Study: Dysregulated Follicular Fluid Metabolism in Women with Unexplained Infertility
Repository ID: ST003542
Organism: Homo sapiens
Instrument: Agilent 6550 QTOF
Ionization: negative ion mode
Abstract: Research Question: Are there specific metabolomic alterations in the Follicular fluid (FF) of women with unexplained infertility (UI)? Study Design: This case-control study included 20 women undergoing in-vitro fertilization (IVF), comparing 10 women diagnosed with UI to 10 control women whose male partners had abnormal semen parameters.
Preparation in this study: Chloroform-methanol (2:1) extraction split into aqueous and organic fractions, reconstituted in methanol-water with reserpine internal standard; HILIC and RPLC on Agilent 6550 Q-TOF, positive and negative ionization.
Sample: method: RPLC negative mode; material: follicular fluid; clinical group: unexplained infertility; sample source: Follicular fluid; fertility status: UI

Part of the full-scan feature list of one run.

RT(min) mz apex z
21.09 186.9939 5.1e2 -
21.11 264.9868 5.0e2 -
21.11 281.2418 4.8e2 -
21.11 279.2283 4.1e2 -
21.11 170.8778 4.1e2 -
21.12 280.9802 5.8e2 -
21.12 202.7980 5.4e2 -
21.12 236.9736 4.5e2 -
21.12 164.9942 3.8e2 -
21.12 174.9967 3.3e2 -
21.14 292.9805 4.9e2 -
21.14 187.8688 4.8e2 -
21.14 286.8723 3.7e2 -
21.16 154.9465 1.2e3 -
21.18 204.9846 7.9e2 -
21.18 296.9476 7.6e2 -
21.18 230.9836 7.4e2 -
21.18 258.8150 7.1e2 -
21.18 135.8923 6.5e2 -
21.18 246.9762 4.4e2 -
21.18 212.8520 4.2e2 -
21.18 238.9888 4.2e2 -
21.18 146.9799 3.9e2 -
21.18 190.8841 3.8e2 -
21.18 198.9954 3.7e2 -
21.19 121.0261 4.2e2 -
21.19 284.9917 3.7e2 -
21.21 159.8414 9.4e2 -
21.21 170.9838 5.8e2 -
21.21 253.8199 5.5e2 -
21.21 177.8558 4.6e2 -
21.21 173.8379 3.2e2 -
21.23 218.9256 8.8e2 -
21.23 252.8940 3.9e2 -
21.23 276.9856 3.4e2 -
21.24 222.8389 8.3e2 -
21.24 194.9019 6.2e2 -
21.24 220.9768 4.4e2 -
21.24 145.8798 3.6e2 -
21.28 141.8649 8.3e2 -
